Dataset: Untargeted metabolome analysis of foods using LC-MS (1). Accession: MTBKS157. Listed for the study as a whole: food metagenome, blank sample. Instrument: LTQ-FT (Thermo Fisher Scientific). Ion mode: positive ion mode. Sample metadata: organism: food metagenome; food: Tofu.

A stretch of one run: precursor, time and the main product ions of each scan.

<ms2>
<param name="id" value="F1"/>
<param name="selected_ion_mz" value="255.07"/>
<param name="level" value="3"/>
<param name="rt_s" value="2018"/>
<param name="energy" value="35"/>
<mass>236.8666 228.2314 227.0588 209.1561 200.1534 199.0038 185.0756 152.9392 144.9806 137.0154</mass>
<height>9.8 14.5 61.3 15.2 7.2 100.0 9.9 4.8 5.2 41.9</height>
</ms2>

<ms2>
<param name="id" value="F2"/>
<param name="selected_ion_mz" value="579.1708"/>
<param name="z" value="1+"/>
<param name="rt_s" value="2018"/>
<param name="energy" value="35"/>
<mass>417.1174 255.0887</mass>
<height>100.0 44.8</height>
</ms2>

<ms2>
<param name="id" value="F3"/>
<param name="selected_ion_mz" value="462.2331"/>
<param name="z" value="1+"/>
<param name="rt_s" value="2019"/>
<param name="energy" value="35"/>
<mass>454.8671 446.3651 444.7138 443.7681 430.1756 426.7834 425.5012 418.1078 373.1410 265.0843</mass>
<height>6.8 9.0 94.9 13.3 7.4 100.0 7.9 7.2 5.5 54.5</height>
</ms2>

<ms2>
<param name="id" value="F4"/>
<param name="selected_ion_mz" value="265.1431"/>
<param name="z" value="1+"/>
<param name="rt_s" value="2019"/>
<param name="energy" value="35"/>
<mass>246.9598 235.1039 229.1311 217.0138 203.1082 174.9772</mass>
<height>100.0 7.9 7.2 9.6 8.1 5.6</height>
</ms2>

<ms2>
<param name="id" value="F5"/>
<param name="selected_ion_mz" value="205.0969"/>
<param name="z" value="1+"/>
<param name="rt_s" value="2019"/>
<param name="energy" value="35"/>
<mass>188.0192</mass>
<height>100.0</height>
</ms2>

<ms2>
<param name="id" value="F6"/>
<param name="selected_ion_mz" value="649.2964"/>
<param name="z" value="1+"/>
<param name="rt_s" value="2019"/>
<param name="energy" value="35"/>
<mass>641.1035 637.4905 630.2849 627.2062 622.4944 609.0815 205.9450 205.0078 189.1242 188.0499</mass>
<height>8.7 11.9 34.3 16.4 12.2 12.5 52.8 100.0 7.8 21.3</height>
</ms2>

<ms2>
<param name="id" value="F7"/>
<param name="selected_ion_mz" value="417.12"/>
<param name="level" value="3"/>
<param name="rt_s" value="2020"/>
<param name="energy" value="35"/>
<mass>255.0779</mass>
<height>100.0</height>
</ms2>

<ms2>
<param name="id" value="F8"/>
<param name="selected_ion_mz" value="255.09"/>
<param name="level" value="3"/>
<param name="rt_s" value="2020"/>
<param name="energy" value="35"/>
<mass>237.1301 227.1225 213.0747 209.0851 199.0595 170.7619 164.8321 144.9522 137.0130 95.1869</mass>
<height>6.8 60.7 29.7 30.6 100.0 5.5 7.9 12.3 55.4 4.8</height>
</ms2>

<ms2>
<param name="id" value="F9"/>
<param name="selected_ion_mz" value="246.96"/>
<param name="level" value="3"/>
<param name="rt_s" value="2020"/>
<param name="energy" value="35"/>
<mass>229.1038 219.1238 217.1469 205.1253 203.1204 201.0858 187.1214 173.0578 165.1415 157.0736</mass>
<height>100.0 14.8 70.6 13.1 40.3 45.7 28.9 14.0 15.7 55.6</height>
</ms2>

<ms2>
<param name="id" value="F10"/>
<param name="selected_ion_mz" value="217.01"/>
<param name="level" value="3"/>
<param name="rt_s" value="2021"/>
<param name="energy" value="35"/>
<mass>199.1477 189.0713 186.9943 175.0708 171.1124 160.9393 135.1380 121.0960</mass>
<height>100.0 40.0 5.9 35.0 7.2 15.7 30.7 8.6</height>
</ms2>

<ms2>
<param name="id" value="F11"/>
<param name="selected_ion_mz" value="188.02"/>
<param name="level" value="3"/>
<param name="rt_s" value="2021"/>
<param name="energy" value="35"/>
<mass>146.0633 143.9881</mass>
<height>100.0 9.2</height>
</ms2>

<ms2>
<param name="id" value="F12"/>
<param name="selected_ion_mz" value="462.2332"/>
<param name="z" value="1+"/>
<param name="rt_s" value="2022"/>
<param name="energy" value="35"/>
<mass>444.6931 443.2031 426.8785 425.9360 333.2836 265.1628</mass>
<height>100.0 4.7 89.6 20.2 5.8 50.3</height>
</ms2>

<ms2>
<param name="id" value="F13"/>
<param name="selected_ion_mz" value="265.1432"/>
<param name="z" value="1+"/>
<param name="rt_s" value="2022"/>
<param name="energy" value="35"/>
<mass>246.9519 235.1717 229.1867 217.0427 203.0334 175.1032</mass>
<height>100.0 6.5 8.8 7.4 8.2 5.6</height>
</ms2>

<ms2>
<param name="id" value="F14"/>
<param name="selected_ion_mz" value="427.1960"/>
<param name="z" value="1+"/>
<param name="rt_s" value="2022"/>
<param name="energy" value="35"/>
<mass>409.1086 381.1429 265.1475 246.9634</mass>
<height>8.0 13.4 100.0 16.5</height>
</ms2>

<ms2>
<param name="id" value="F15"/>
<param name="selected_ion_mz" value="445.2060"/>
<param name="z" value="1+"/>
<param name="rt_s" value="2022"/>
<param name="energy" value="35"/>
<mass>433.5233 430.7618 429.9515 429.3136 409.3867 396.1892 386.9724 385.9744 365.6672 329.0576</mass>
<height>33.2 100.0 40.7 31.5 40.0 60.6 75.5 31.8 44.4 55.3</height>
</ms2>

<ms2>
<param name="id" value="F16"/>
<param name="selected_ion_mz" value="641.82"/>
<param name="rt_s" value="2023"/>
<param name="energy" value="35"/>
<mass>633.2402 631.6424 630.7316 629.9145 628.9101 622.9835 619.7067 615.2139 549.4880 501.7192</mass>
<height>80.9 92.3 99.5 66.0 70.8 100.0 53.9 56.2 77.9 60.7</height>
</ms2>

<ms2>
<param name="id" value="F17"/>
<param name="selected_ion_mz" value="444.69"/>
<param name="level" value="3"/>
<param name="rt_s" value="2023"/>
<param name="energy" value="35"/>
<mass>427.0450 417.2938 396.1339 385.2250 354.8341 309.9304 288.5070 219.5227 126.0876 112.3056</mass>
<height>28.3 68.1 16.8 100.0 39.2 20.3 27.6 32.4 61.0 57.6</height>
</ms2>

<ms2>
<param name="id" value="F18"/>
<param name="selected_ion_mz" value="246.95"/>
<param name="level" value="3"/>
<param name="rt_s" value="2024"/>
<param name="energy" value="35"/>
<mass>229.1364 219.1548 217.1662 211.1270 205.0640 203.1266 201.1920 187.0594 165.0888 157.0480</mass>
<height>100.0 15.2 73.1 17.8 18.1 45.1 32.1 23.3 26.7 36.8</height>
</ms2>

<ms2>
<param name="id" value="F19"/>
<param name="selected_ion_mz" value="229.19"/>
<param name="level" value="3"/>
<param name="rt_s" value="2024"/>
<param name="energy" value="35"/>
<mass>211.1334 201.1358 199.2747 187.0749 186.1270 185.1908 183.0599 173.2254 171.1543 158.9545</mass>
<height>100.0 82.5 4.8 47.5 5.8 20.9 9.9 10.2 5.6 14.9</height>
</ms2>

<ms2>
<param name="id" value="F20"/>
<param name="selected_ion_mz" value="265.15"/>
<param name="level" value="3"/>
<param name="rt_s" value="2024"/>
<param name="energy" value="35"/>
<mass>247.1441 229.2679 217.0564 202.9731 187.1692 174.9581 165.1452 157.0141</mass>
<height>100.0 10.3 4.3 21.4 10.6 6.1 5.5 8.2</height>
</ms2>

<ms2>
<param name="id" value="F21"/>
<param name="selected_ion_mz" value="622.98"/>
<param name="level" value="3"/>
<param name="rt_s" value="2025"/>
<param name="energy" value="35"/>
<mass>601.4018 563.5079 508.8928 424.4507 421.1124 409.3976 207.9893</mass>
<height>100.0 8.4 11.2 5.8 11.0 11.4 19.3</height>
</ms2>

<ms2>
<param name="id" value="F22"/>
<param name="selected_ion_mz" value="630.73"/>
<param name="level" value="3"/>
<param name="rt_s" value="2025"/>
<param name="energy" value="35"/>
<mass>621.1248 609.2520 573.5044 572.8129 565.3745 563.6059 499.5772 282.1383</mass>
<height>64.3 4.5 12.5 100.0 16.8 78.1 7.6 5.5</height>
</ms2>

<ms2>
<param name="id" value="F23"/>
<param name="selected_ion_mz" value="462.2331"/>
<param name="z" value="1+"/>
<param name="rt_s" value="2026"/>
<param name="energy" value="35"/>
<mass>444.8388 444.1749 426.9458 426.2671 265.1266</mass>
<height>73.8 41.3 100.0 38.0 72.1</height>
</ms2>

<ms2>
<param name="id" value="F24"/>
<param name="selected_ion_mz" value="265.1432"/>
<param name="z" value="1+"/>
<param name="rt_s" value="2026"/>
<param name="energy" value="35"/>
<mass>246.9406 235.1325 229.1342 217.1241 203.0892 175.0153</mass>
<height>100.0 5.7 6.2 6.7 8.4 5.0</height>
</ms2>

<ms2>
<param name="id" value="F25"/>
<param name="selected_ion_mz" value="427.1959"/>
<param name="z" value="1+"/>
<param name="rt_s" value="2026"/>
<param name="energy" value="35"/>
<mass>409.2185 391.1420 381.2062 265.1025 246.9515</mass>
<height>5.9 4.2 4.6 100.0 14.2</height>
</ms2>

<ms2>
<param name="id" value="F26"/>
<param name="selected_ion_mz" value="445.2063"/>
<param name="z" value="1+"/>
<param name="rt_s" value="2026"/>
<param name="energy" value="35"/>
<mass>435.9450 435.2650 427.1906 425.0082 409.3260 356.8979 329.0764 326.8983 265.0887 246.9117</mass>
<height>39.6 24.3 70.1 26.2 65.3 20.7 32.5 57.7 100.0 20.8</height>
</ms2>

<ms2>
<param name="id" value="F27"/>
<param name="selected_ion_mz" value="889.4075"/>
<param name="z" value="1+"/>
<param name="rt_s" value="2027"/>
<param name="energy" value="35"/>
<mass>876.8408 867.5027 856.4179 841.0114 814.1756 806.1479 773.8663 769.5398 499.1481 407.3329</mass>
<height>100.0 32.9 26.0 15.4 43.3 16.1 16.4 15.2 33.6 13.6</height>
</ms2>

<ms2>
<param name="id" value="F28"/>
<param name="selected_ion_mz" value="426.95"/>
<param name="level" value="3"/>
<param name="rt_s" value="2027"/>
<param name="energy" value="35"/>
<mass>268.7897 265.4163 126.6389</mass>
<height>100.0 69.4 96.9</height>
</ms2>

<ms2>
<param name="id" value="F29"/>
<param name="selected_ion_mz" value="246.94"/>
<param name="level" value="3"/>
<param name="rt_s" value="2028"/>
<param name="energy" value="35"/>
<mass>229.1705 219.1088 217.1476 203.0952 201.1419 189.0647 187.1433 184.9867 165.0751 157.0954</mass>
<height>100.0 14.8 54.2 32.2 38.9 16.5 30.9 11.6 23.8 39.0</height>
</ms2>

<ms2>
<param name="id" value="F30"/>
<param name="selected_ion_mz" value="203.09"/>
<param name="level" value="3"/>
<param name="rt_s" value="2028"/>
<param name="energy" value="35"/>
<mass>185.1553 175.1696 173.0619 170.1352 161.0925 159.1430 156.9398 120.9500 107.1569 105.0101</mass>
<height>38.6 100.0 69.6 9.3 69.1 8.7 14.2 13.3 7.0 38.3</height>
</ms2>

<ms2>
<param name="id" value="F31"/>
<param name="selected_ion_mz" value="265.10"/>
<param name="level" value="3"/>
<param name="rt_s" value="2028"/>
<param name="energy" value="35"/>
<mass>246.9608 219.1642 175.2111 119.0808</mass>
<height>100.0 6.2 6.4 4.2</height>
</ms2>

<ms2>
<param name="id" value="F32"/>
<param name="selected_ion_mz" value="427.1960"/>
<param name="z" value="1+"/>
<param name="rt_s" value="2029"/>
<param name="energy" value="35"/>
<mass>409.1787 265.1277 247.0152</mass>
<height>8.7 100.0 15.4</height>
</ms2>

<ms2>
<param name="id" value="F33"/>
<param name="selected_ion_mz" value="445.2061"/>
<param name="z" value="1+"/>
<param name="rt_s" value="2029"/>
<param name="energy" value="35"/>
<mass>426.9191 400.8863 372.1659 367.8954 338.9373 329.9241 284.1450 265.2288 250.8426 201.0736</mass>
<height>100.0 24.8 10.9 23.6 14.6 7.7 6.9 83.2 10.1 9.3</height>
</ms2>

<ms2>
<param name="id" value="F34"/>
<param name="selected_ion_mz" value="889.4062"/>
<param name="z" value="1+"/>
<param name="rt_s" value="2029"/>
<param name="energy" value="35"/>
<mass>871.5966 867.9633 845.0966 840.8121 769.4565 732.3835 678.9330 499.2712 445.0006 435.2097</mass>
<height>15.3 100.0 35.2 33.7 16.7 14.5 22.3 16.3 22.3 13.5</height>
</ms2>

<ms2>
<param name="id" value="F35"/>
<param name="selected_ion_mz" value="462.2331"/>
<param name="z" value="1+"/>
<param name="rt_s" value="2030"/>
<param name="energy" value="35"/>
<mass>453.9701 445.5385 422.1157 410.1200 398.1223 334.0781 327.1849 316.1476 266.1216 265.1433</mass>
<height>44.2 100.0 14.7 25.9 25.6 18.9 14.7 19.9 36.7 17.9</height>
</ms2>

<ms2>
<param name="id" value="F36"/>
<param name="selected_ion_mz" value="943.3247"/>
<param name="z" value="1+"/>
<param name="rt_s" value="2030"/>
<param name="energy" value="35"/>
<mass>781.0810 499.0975 497.9697 391.2166 379.0496</mass>
<height>4.7 100.0 4.1 5.3 22.0</height>
</ms2>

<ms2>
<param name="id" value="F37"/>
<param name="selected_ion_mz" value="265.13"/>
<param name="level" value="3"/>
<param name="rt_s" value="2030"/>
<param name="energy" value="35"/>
<mass>247.0659 229.2295 216.9657 202.9296 201.0264 187.2123 175.0141</mass>
<height>100.0 4.5 5.0 14.2 4.6 6.5 7.1</height>
</ms2>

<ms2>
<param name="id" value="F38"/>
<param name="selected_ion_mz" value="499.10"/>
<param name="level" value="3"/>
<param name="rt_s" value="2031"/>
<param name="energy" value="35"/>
<mass>391.0378 379.1074 360.8831</mass>
<height>24.4 100.0 6.1</height>
</ms2>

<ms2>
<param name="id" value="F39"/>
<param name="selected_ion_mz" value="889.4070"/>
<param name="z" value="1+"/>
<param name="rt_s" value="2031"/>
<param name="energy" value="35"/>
<mass>879.3942 871.0347 867.9534 866.9315 852.7477 826.2985 678.6597 641.5503 593.2179 379.0800</mass>
<height>35.0 59.5 83.0 80.0 100.0 20.7 29.4 18.7 31.2 25.6</height>
</ms2>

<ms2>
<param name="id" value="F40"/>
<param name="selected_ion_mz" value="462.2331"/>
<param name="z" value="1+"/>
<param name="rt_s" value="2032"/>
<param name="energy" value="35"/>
<mass>455.1105 453.9978 451.1286 447.7925 445.3308 440.2080 421.8432 419.3055 301.1570 266.1321</mass>
<height>27.2 57.7 72.8 24.9 100.0 24.8 31.8 90.6 26.4 29.7</height>
</ms2>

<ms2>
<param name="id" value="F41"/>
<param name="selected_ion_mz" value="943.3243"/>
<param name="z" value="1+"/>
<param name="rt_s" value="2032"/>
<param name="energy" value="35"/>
<mass>914.0792 780.7084 499.1149 498.0715 391.1654 379.0109 275.1808</mass>
<height>8.2 10.4 100.0 4.9 10.3 21.1 8.5</height>
</ms2>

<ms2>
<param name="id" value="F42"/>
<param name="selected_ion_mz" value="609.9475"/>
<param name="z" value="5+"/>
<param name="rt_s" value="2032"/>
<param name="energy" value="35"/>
<mass>1996.8273 1985.7689 1981.3768 1975.2719 1967.6829 1884.4729 724.3359 662.7452 634.4458 555.8898</mass>
<height>54.5 11.1 33.8 15.1 22.6 17.2 13.9 100.0 24.3 10.9</height>
</ms2>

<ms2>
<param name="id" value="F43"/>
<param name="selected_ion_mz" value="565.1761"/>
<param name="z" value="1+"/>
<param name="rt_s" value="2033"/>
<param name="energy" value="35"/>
<mass>555.4897 550.7072 549.2365 547.1675 546.2514 530.0009 499.0490 451.0546 433.2034 205.2010</mass>
<height>62.6 42.0 31.4 47.6 31.8 69.9 37.6 31.1 100.0 46.8</height>
</ms2>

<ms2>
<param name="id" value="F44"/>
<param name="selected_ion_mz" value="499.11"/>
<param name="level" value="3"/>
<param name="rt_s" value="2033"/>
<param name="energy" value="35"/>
<mass>391.1733 379.0779 361.0776</mass>
<height>21.1 100.0 7.0</height>
</ms2>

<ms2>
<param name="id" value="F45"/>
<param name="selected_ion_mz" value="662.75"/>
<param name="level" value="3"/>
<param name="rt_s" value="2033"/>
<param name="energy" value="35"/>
<mass>653.8493 634.8454 633.4107 629.1743 624.4548 609.1691 605.9938 499.6931 411.5038 228.1408</mass>
<height>59.5 26.7 86.2 100.0 19.6 48.0 60.4 33.5 20.3 39.9</height>
</ms2>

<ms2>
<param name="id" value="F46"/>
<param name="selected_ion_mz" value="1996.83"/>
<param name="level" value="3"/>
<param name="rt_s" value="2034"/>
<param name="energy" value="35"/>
<mass>1994.1687 1992.6255 1991.9656 1981.4094 1980.1575 1969.9700 1969.2192 1952.5107 1938.5857 1850.8162</mass>
<height>100.0 4.4 4.2 8.4 10.2 8.3 14.1 28.1 6.7 5.4</height>
</ms2>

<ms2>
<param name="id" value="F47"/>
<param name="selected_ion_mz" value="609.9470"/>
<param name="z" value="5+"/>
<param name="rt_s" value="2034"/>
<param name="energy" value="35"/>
<mass>1987.0334 728.7322 724.6872 724.0834 701.7234 665.4711 662.7890 658.5734 634.4200 447.1480</mass>
<height>15.3 10.4 8.5 10.9 15.4 8.8 100.0 6.9 28.7 8.7</height>
</ms2>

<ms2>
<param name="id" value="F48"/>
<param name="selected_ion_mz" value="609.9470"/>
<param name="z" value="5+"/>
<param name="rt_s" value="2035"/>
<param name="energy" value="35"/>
<mass>1998.0394 1973.4078 1968.3347 1960.4327 728.8645 724.4532 701.7687 662.8336 634.4438 556.1311</mass>
<height>22.0 14.8 89.2 49.3 14.8 17.2 13.4 100.0 23.7 8.6</height>
</ms2>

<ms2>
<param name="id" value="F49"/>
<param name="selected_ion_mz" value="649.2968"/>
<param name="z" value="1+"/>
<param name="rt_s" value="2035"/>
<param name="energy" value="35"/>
<mass>629.0197 613.2727 604.8583 600.8079 576.2639 474.3265 454.1605 452.8362 205.0424 188.0939</mass>
<height>18.5 7.9 5.1 17.4 7.2 4.2 5.9 15.9 100.0 6.1</height>
</ms2>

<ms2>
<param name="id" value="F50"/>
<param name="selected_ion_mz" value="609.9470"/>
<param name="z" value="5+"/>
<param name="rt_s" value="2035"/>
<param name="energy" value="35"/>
<mass>1995.3416 774.3508 728.7302 724.2097 701.7062 662.6652 658.3741 634.3981 555.8928 447.1742</mass>
<height>7.6 8.3 13.7 13.7 14.9 100.0 7.0 25.1 7.6 16.0</height>
</ms2>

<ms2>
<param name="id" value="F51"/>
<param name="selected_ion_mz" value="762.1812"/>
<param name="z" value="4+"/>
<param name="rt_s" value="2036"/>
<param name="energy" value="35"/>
<mass>1993.0358 1969.8157 1954.5266 1894.3461 971.3574 883.1945 845.5660 807.3837 728.7652 707.6818</mass>
<height>21.8 29.8 37.8 46.0 25.5 98.6 100.0 52.1 26.3 25.6</height>
</ms2>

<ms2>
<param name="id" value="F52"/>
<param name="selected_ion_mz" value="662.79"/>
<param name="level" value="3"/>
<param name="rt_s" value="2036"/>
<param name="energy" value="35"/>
<mass>634.6468 633.8950 633.1907 630.5457 629.1910 626.7920 608.6234 605.6766 556.6750 227.9177</mass>
<height>36.0 60.3 100.0 32.5 48.2 67.0 46.5 85.6 51.7 59.4</height>
</ms2>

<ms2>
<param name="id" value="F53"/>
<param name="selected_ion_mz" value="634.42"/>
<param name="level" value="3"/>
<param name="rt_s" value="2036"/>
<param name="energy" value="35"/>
<mass>622.4657 621.2790 582.0190 576.8693 570.2773 562.9236 396.2073 326.5770 214.8830 213.5746</mass>
<height>63.2 100.0 12.2 93.0 29.2 20.3 17.0 10.1 7.9 7.2</height>
</ms2>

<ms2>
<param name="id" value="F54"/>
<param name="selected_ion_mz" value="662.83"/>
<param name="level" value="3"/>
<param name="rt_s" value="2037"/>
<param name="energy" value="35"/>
<mass>653.8194 645.0496 635.7616 633.4506 629.3069 626.3937 625.2370 608.6450 592.8864 327.1050</mass>
<height>59.9 27.4 28.5 83.7 100.0 27.0 30.6 69.3 27.2 27.0</height>
</ms2>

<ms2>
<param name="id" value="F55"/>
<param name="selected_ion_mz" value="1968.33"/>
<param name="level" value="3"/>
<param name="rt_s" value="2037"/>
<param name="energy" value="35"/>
<mass>1954.9922 1943.8931 1943.2825 1941.6521 1940.8167 1932.9504 1922.6799 1919.0637 1905.2390 1809.3403</mass>
<height>14.5 36.5 36.2 9.3 14.8 28.5 100.0 10.4 26.0 7.1</height>
</ms2>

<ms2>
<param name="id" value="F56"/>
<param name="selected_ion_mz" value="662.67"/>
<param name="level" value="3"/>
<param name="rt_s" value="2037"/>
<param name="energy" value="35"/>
<mass>653.8049 638.6713 634.7161 633.3595 632.4067 630.1594 629.0777 604.1951 601.6361 597.0688</mass>
<height>31.7 27.1 43.8 100.0 17.7 14.9 72.9 29.0 15.5 26.3</height>
</ms2>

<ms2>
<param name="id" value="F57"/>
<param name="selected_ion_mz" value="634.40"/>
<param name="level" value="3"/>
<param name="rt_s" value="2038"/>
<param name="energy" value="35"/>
<mass>625.9949 608.9716 606.4609 605.2525 593.0283 580.3159 571.9385 555.5059 535.7917 186.1608</mass>
<height>19.5 11.4 20.8 100.0 29.4 13.9 41.0 17.2 12.6 16.2</height>
</ms2>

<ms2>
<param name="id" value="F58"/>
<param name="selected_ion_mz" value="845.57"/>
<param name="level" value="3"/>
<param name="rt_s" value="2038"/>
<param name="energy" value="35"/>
<mass>834.0285 812.4665 811.1317 807.0128 796.4967 774.5172 770.4417 735.4153 682.7216 654.8349</mass>
<height>57.7 13.5 13.1 39.7 47.4 100.0 19.3 12.9 9.1 6.6</height>
</ms2>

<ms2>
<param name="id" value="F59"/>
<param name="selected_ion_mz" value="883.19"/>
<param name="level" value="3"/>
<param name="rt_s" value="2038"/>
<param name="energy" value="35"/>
<mass>862.7982 843.8332 811.4346 807.6247 805.2360 795.0662 774.6656 767.2910 706.3251 409.9872</mass>
<height>74.3 59.7 100.0 52.8 59.8 87.5 82.1 67.5 69.8 50.6</height>
</ms2>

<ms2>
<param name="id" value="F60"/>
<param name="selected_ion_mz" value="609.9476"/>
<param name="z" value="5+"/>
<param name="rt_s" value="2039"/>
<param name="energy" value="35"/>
<mass>1999.4119 1978.5989 1957.7058 1955.5300 1898.9377 1860.0680 724.4432 701.7289 662.7798 634.4105</mass>
<height>11.4 8.3 42.4 16.2 8.8 8.3 11.7 14.4 100.0 19.8</height>
</ms2>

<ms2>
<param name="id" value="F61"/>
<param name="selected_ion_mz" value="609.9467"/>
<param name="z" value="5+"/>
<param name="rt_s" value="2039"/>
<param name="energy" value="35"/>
<mass>1984.3868 1980.8669 1957.1537 1949.2360 1937.7301 1935.2068 1920.7102 1915.1742 662.8642 634.3990</mass>
<height>24.1 50.7 14.9 41.1 20.4 46.4 100.0 23.3 81.7 29.0</height>
</ms2>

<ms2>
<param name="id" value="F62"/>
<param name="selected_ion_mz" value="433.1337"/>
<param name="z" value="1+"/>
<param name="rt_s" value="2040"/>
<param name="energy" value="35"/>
<mass>418.8302 409.4454 395.4739 373.1544 371.3051 351.2546 307.1443 290.1052 239.7419 126.9489</mass>
<height>8.9 13.3 13.5 11.3 28.7 9.9 23.9 10.3 12.6 100.0</height>
</ms2>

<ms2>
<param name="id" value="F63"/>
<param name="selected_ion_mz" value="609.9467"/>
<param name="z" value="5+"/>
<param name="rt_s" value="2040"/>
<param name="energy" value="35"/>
<mass>1989.7426 1979.4916 728.7003 724.3876 702.3167 701.6626 663.3786 662.6804 634.6075 555.8694</mass>
<height>9.6 10.5 21.5 35.3 10.0 15.8 35.8 100.0 36.0 16.3</height>
</ms2>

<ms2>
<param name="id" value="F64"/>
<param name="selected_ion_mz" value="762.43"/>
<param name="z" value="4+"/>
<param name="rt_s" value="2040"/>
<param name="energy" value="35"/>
<mass>1999.9567 1984.9524 1980.1008 1970.0149 1954.0382 1915.5096 1907.4642 935.4709 883.3964 845.4628</mass>
<height>36.2 76.6 25.2 67.6 23.8 95.9 35.7 30.1 100.0 50.5</height>
</ms2>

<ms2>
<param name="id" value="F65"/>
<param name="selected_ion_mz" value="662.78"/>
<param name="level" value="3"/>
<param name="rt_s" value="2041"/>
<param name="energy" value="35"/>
<mass>653.8550 634.6556 633.5640 629.3446 626.3827 606.2501 556.3653 550.7077 541.0510 228.0805</mass>
<height>49.7 14.3 100.0 34.0 49.3 31.9 41.0 41.7 16.6 10.2</height>
</ms2>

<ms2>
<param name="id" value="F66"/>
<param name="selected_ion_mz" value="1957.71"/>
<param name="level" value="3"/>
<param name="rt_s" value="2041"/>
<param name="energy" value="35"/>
<mass>1955.6697 1948.9023 1947.8752 1945.4958 1923.5842 1918.9580 1907.8264 1900.7710 1864.2695 1848.4048</mass>
<height>82.0 40.0 12.7 47.6 23.1 100.0 9.2 19.8 22.7 10.9</height>
</ms2>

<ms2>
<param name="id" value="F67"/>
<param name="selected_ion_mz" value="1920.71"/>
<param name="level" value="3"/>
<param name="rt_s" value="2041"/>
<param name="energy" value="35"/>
<mass>1918.0574 1916.9773 1915.7600 1911.8635 1904.1951 1892.8174 1872.6436 1870.9993 1851.2263 1841.4060</mass>
<height>31.2 35.2 59.1 16.8 34.2 13.8 12.8 100.0 23.1 38.9</height>
</ms2>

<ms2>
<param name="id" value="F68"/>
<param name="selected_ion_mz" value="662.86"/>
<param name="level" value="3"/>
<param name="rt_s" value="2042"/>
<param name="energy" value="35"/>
<mass>635.1756 633.5025 629.2126 625.3240 604.6308 601.8727 525.8704 410.6609 282.3542 214.6071</mass>
<height>19.7 23.8 100.0 45.2 51.6 14.5 26.2 16.7 20.5 31.8</height>
</ms2>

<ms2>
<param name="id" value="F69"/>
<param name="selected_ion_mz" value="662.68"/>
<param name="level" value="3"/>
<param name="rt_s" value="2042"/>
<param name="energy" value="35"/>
<mass>653.8721 634.3165 633.3897 625.3878 608.6606 606.0613 593.0659 557.2808 517.4416 228.2151</mass>
<height>66.9 100.0 63.6 39.3 65.7 63.0 48.8 47.1 52.1 58.2</height>
</ms2>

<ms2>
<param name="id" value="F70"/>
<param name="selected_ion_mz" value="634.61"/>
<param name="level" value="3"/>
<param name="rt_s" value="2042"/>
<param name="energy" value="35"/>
<mass>610.2853 598.7888 577.2970 426.0534</mass>
<height>100.0 29.2 51.0 14.9</height>
</ms2>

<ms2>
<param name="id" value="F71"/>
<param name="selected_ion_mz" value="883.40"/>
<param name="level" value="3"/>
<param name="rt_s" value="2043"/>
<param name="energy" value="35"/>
<mass>871.6435 853.2487 844.2832 835.1360 808.1162 774.2838 768.7090 749.4893 729.4567 706.9313</mass>
<height>29.0 40.4 100.0 65.6 69.3 41.4 42.7 39.4 20.8 17.0</height>
</ms2>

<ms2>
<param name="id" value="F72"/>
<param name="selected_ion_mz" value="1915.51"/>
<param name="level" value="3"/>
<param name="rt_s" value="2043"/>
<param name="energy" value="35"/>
<mass>1910.3538 1900.9011 1899.9407 1897.0417 1895.6897 1883.3879 1874.4124 1869.8630 1862.3887 1694.6604</mass>
<height>18.7 10.1 45.4 43.3 13.8 5.0 100.0 9.4 71.4 5.0</height>
</ms2>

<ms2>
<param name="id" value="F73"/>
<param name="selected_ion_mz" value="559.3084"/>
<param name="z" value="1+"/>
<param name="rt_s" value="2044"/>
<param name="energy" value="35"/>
<mass>542.3978 541.3184 427.1501 399.1901 347.2236 328.2188 314.2174</mass>
<height>9.1 6.1 100.0 37.1 4.3 14.9 4.9</height>
</ms2>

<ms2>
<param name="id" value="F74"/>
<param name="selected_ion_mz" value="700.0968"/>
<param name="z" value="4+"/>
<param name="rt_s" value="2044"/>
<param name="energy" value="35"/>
<mass>1991.6095 1980.4426 1973.0543 1972.1090 1970.2878 1913.7709 919.7851 735.2906 688.6133 682.8204</mass>
<height>19.9 10.3 12.3 28.7 100.0 69.9 15.5 14.2 23.6 12.4</height>
</ms2>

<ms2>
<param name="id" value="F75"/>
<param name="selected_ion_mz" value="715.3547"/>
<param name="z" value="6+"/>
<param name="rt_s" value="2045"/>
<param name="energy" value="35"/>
<mass>1999.2415 1998.5131 1986.0042 1962.7052 1915.5320 929.7065 842.1393 793.3559 756.1017 504.6143</mass>
<height>12.3 10.7 100.0 15.0 6.6 15.5 7.8 6.6 7.5 7.3</height>
</ms2>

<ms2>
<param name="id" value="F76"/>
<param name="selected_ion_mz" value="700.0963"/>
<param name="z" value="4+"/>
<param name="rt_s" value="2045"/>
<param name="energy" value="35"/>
<mass>1994.4177 1985.2435 1970.8328 919.8384 855.6357 735.4119 734.1912 689.0414 688.4135 683.3103</mass>
<height>100.0 41.9 39.6 35.9 81.2 48.3 29.8 67.7 37.5 26.1</height>
</ms2>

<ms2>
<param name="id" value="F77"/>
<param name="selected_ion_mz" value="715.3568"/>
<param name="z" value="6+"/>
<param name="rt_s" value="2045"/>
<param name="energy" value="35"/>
<mass>1981.5790 1938.4583 956.2203 929.8577 920.7383 842.2649 756.1079 603.9083 561.8545 504.4836</mass>
<height>100.0 37.4 21.4 53.0 22.3 40.1 28.2 22.8 21.5 25.7</height>
</ms2>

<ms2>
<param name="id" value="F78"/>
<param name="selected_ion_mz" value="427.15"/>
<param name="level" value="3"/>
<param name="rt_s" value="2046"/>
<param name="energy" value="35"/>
<mass>399.2748 328.2242 314.0820 199.0369</mass>
<height>100.0 25.1 26.0 4.4</height>
</ms2>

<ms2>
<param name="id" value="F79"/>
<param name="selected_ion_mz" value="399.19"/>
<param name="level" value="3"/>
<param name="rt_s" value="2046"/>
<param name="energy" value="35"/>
<mass>382.1209 381.2581 353.9911 328.2091 267.1751 239.2523 213.1309 187.1143 169.1250</mass>
<height>8.1 4.1 8.4 100.0 32.5 23.9 14.1 23.7 4.9</height>
</ms2>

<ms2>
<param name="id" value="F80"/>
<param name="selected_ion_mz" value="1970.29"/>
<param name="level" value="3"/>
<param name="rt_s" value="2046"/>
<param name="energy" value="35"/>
<mass>1966.4360 1959.2922 1949.7795 1946.5095 1944.7976 1942.6377 1939.2561 1927.8838 1914.8093 1873.7170</mass>
<height>100.0 94.2 52.6 84.0 19.5 29.0 42.6 33.1 48.4 18.9</height>
</ms2>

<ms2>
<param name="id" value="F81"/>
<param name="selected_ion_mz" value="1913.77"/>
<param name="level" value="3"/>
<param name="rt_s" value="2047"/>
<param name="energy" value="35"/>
<mass>1892.7747 1890.2578 1889.2930 1877.6040 1866.0513 1864.9165 1823.1409 1813.7937 1263.6045 902.3316</mass>
<height>15.3 95.8 26.2 9.5 100.0 6.8 23.3 12.6 19.3 12.7</height>
</ms2>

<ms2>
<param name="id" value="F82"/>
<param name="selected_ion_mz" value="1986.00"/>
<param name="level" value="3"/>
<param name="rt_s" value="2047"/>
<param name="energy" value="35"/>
<mass>1982.0046 1972.6633 1970.8245 1969.6926 1960.1411 1956.6770 1930.1040 1909.0457 1885.5815 1829.1880</mass>
<height>22.8 24.7 100.0 46.3 53.5 29.7 23.2 13.6 22.7 28.9</height>
</ms2>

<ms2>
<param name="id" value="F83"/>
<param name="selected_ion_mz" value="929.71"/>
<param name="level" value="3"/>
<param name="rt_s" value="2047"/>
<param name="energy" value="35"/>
<mass>912.1369 886.5543 883.4603 864.0268 861.8670 855.8847 855.0001 796.0300 764.6470 756.3159</mass>
<height>100.0 24.8 21.2 66.6 52.7 24.8 99.9 21.9 21.3 39.8</height>
</ms2>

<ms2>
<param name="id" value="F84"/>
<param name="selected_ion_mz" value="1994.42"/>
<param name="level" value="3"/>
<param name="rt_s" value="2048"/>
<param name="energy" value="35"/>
<mass>1990.7000 1990.0884 1986.0732 1984.2664 1982.9656 1979.8079 1966.1501 1962.1145 1956.1311 1954.3508</mass>
<height>52.2 21.4 12.7 9.9 39.4 15.3 11.5 21.8 54.3 100.0</height>
</ms2>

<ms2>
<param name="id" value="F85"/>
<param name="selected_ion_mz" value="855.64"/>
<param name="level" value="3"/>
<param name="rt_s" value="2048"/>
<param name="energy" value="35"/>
<mass>832.2319 817.5884 779.2449 767.8803 654.1367 611.7718 571.7153 441.0109 364.9377 299.1520</mass>
<height>83.9 36.3 69.9 19.2 20.4 21.1 100.0 20.9 18.8 18.3</height>
</ms2>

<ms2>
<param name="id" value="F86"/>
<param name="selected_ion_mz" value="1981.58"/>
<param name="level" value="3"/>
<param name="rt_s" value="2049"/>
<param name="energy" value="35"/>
<mass>1973.2200 1968.2466 1950.3113 1946.7185 1916.8665 1904.9199 1891.2788 1872.4131 1866.4124 1835.8103</mass>
<height>26.2 24.6 100.0 24.7 66.0 23.6 25.0 43.8 42.0 23.7</height>
</ms2>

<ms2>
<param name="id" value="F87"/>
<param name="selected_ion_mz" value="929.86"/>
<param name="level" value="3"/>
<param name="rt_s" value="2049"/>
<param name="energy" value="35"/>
<mass>907.0843 886.0981 872.8107 865.7006 861.7141 855.2062 786.5912 769.5073 756.1780 443.3748</mass>
<height>22.1 51.6 25.6 15.2 18.6 100.0 42.1 15.2 36.6 18.8</height>
</ms2>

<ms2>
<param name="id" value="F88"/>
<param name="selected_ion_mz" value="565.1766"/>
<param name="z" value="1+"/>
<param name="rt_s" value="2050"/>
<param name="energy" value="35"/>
<mass>433.0541 402.9555</mass>
<height>100.0 4.3</height>
</ms2>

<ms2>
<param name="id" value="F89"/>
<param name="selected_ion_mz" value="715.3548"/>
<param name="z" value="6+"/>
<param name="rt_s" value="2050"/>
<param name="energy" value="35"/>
<mass>956.1816 929.7464 920.7617 842.1680 793.5316 756.2576 638.0765 604.0242 561.8262 504.6095</mass>
<height>59.2 100.0 50.6 77.3 46.3 65.5 32.8 59.3 41.3 60.9</height>
</ms2>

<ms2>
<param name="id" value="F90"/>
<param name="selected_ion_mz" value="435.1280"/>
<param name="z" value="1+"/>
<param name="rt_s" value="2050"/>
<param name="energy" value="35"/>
<mass>417.0153 407.1320 389.2284 297.1146</mass>
<height>100.0 4.8 38.8 5.0</height>
</ms2>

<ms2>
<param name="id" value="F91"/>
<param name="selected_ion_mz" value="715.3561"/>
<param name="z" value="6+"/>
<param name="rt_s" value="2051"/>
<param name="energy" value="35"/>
<mass>1924.0048 956.2017 929.8597 842.6293 841.9763 793.2453 756.2571 604.0974 561.7722 504.6340</mass>
<height>100.0 60.9 90.4 38.7 44.3 46.6 51.1 41.2 40.0 69.3</height>
</ms2>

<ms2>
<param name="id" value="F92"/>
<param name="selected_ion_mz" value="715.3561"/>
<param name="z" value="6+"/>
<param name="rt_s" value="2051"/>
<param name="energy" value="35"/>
<mass>1982.3040 956.0451 929.7632 842.2149 792.8443 756.1870 620.2770 603.9305 561.7712 504.5706</mass>
<height>100.0 29.6 65.7 42.2 29.4 33.0 27.4 40.6 28.3 26.3</height>
</ms2>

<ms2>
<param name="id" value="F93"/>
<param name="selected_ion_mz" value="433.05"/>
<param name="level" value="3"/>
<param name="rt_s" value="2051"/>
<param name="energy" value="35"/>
<mass>306.8969 288.8908 271.2651 270.5523 162.9288 126.9445</mass>
<height>21.1 53.8 9.3 12.7 6.3 100.0</height>
</ms2>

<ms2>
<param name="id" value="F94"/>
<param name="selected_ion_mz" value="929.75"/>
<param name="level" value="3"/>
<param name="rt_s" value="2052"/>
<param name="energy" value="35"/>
<mass>920.6461 912.0234 873.2111 864.3842 855.6257 759.0220 756.3355 747.5775 445.5892 397.2186</mass>
<height>26.0 22.5 34.4 26.3 100.0 28.7 40.3 81.8 20.6 20.3</height>
</ms2>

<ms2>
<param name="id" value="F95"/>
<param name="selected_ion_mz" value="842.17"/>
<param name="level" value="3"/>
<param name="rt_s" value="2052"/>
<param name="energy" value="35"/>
<mass>833.3459 825.4854 812.1552 811.2100 793.1974 786.7431 782.2319 778.0919 729.0359 688.1912</mass>
<height>100.0 64.2 30.5 58.1 28.5 33.4 24.3 23.5 36.1 44.8</height>
</ms2>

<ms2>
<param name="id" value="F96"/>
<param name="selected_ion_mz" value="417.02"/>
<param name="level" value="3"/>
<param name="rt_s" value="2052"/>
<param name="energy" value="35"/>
<mass>389.1589 297.2166</mass>
<height>100.0 7.8</height>
</ms2>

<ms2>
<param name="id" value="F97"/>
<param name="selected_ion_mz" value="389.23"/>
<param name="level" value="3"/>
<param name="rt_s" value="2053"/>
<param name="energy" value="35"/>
<mass>371.1911 353.1768 335.1814 323.2078 293.1624 269.1610</mass>
<height>100.0 43.6 21.3 99.3 51.7 46.1</height>
</ms2>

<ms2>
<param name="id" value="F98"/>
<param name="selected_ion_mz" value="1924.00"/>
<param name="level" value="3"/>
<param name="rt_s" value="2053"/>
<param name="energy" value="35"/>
<mass>1915.9138 1913.7815 1909.0266 1906.3386 1884.5225 1867.9548 1866.2573 1865.1787 1789.3381 1745.9521</mass>
<height>11.7 38.6 6.3 6.5 4.5 4.3 6.9 100.0 8.7 25.7</height>
</ms2>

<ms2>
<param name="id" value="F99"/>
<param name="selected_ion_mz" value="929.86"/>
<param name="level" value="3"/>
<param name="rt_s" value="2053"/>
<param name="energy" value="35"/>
<mass>920.8404 912.2563 864.6378 863.6590 861.5972 855.6215 837.7215 756.2310 747.4033 651.0923</mass>
<height>58.1 54.1 37.5 27.1 69.3 100.0 29.2 80.4 30.0 26.2</height>
</ms2>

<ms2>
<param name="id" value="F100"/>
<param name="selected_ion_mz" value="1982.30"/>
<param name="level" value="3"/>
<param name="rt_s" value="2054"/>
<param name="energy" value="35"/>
<mass>1969.8313 1969.1360 1965.3484 1962.6851 1949.4050 1948.0273 1924.6824 1912.3738 1893.4348 1874.9360</mass>
<height>56.0 12.4 11.1 18.7 33.8 15.1 38.0 13.0 100.0 38.4</height>
</ms2>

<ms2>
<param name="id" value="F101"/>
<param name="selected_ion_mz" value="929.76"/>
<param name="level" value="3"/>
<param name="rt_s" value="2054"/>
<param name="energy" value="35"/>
<mass>907.1821 864.6696 861.1666 855.7778 829.2877 814.4559 786.6730 769.4761 757.4374 672.5777</mass>
<height>15.7 100.0 18.4 32.6 41.6 18.4 33.8 46.9 14.6 18.0</height>
</ms2>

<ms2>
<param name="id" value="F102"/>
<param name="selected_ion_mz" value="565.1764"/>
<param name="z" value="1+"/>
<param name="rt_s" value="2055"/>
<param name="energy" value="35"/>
<mass>433.1703</mass>
<height>100.0</height>
</ms2>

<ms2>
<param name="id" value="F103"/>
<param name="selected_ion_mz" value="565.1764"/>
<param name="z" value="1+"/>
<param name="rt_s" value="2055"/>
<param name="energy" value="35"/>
<mass>434.1629 433.0640 307.0656</mass>
<height>38.6 100.0 7.6</height>
</ms2>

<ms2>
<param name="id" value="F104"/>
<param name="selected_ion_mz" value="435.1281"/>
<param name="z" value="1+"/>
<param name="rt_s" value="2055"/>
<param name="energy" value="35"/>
<mass>417.0127 407.1535 389.1367 297.1002</mass>
<height>100.0 4.9 39.8 5.9</height>
</ms2>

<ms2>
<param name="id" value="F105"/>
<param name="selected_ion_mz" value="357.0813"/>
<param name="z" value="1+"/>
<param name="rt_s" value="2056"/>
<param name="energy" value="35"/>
<mass>350.7148 339.0691 338.4099 315.6669 312.7889 294.0981 234.8092 228.7913 146.9141 118.8531</mass>
<height>15.0 64.1 70.0 15.8 19.7 26.1 18.8 7.3 100.0 11.8</height>
</ms2>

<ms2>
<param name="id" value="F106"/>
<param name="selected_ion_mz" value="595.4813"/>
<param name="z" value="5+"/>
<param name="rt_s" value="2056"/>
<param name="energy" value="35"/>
<mass>1968.9265 1949.1219 1926.5065 819.3845 712.1777 707.9931 702.0195 683.8310 678.1933 586.8746</mass>
<height>57.5 70.5 93.2 49.6 36.5 72.5 43.3 30.6 100.0 66.6</height>
</ms2>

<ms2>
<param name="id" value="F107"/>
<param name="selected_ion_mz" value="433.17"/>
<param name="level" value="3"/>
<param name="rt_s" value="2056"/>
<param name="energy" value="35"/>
<mass>415.0013 396.9785 307.1340 289.0755 270.9346 162.9245 144.8060 126.8835</mass>
<height>4.2 5.2 21.9 36.6 16.3 14.1 8.7 100.0</height>
</ms2>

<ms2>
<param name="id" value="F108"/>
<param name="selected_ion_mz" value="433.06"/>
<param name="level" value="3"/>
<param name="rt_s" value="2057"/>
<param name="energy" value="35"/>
<mass>397.2458 396.5819 307.0568 288.7908 234.9536 204.9935 169.0371 163.0386 126.9446</mass>
<height>15.5 7.0 12.8 15.4 5.3 4.8 7.5 8.7 100.0</height>
</ms2>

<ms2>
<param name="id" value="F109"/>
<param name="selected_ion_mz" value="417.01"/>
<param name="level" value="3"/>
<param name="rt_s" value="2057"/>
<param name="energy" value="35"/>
<mass>389.1107 297.1543</mass>
<height>100.0 8.9</height>
</ms2>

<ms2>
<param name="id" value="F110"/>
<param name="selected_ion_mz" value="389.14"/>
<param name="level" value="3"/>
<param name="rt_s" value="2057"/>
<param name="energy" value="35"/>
<mass>371.2064 353.2100 335.2088 323.1217 293.2243 269.1684</mass>
<height>100.0 38.8 25.0 83.2 51.7 43.4</height>
</ms2>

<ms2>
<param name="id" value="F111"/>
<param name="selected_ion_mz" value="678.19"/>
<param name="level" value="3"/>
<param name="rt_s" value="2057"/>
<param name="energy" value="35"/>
<mass>669.2357 668.2969 665.6282 664.7806 640.9246 639.0239 623.5446 614.7905 614.1658 509.9053</mass>
<height>87.8 22.6 38.3 56.6 54.2 100.0 23.7 20.5 42.1 22.9</height>
</ms2>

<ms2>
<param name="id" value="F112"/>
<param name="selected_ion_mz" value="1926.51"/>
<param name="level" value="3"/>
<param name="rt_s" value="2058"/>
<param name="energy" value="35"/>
<mass>1917.9644 1907.9119 1900.3115 1892.7534 1891.0649 1887.7703 1884.2075 1772.0476 1710.5942 1092.2982</mass>
<height>80.2 100.0 7.5 44.0 8.8 32.8 38.2 8.1 36.3 7.8</height>
</ms2>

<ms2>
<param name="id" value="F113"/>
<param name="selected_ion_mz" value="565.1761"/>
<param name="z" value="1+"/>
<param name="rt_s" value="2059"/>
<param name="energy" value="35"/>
<mass>556.4446 434.1597 433.0881 403.0269</mass>
<height>4.7 70.3 100.0 4.0</height>
</ms2>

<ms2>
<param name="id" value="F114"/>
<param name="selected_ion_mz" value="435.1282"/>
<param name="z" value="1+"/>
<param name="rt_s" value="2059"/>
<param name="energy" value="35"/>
<mass>417.0630 407.1573 389.1118 297.0888</mass>
<height>100.0 4.7 39.7 5.6</height>
</ms2>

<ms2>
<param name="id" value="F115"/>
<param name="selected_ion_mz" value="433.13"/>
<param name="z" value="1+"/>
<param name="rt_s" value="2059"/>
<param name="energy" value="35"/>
<mass>415.2422 397.0220 371.2791 306.9506 289.0998 270.9831 162.9009 126.9417</mass>
<height>7.6 4.5 4.0 26.4 21.9 15.0 9.8 100.0</height>
</ms2>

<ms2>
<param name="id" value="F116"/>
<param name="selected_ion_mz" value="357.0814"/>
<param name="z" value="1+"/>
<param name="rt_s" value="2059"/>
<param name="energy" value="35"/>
<mass>348.8229 339.2852 320.8300 311.0448 302.0265 293.2665 264.7249 235.2420 226.9839 147.0820</mass>
<height>15.4 75.0 19.5 9.3 9.3 11.1 12.0 9.5 16.7 100.0</height>
</ms2>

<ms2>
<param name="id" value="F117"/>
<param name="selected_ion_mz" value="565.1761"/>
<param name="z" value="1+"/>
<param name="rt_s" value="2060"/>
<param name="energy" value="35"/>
<mass>558.1276 546.1374 542.0763 465.4277 435.1646 433.9233 380.7505 290.0195 221.1229 181.0676</mass>
<height>11.3 24.9 22.7 9.7 100.0 59.2 13.6 5.0 4.4 8.7</height>
</ms2>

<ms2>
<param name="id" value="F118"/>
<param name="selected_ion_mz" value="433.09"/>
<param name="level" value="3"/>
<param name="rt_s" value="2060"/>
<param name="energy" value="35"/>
<mass>354.0078 307.1317 288.9364 270.9300 186.6553 163.2373 126.9730</mass>
<height>10.1 21.0 38.4 19.7 4.4 5.4 100.0</height>
</ms2>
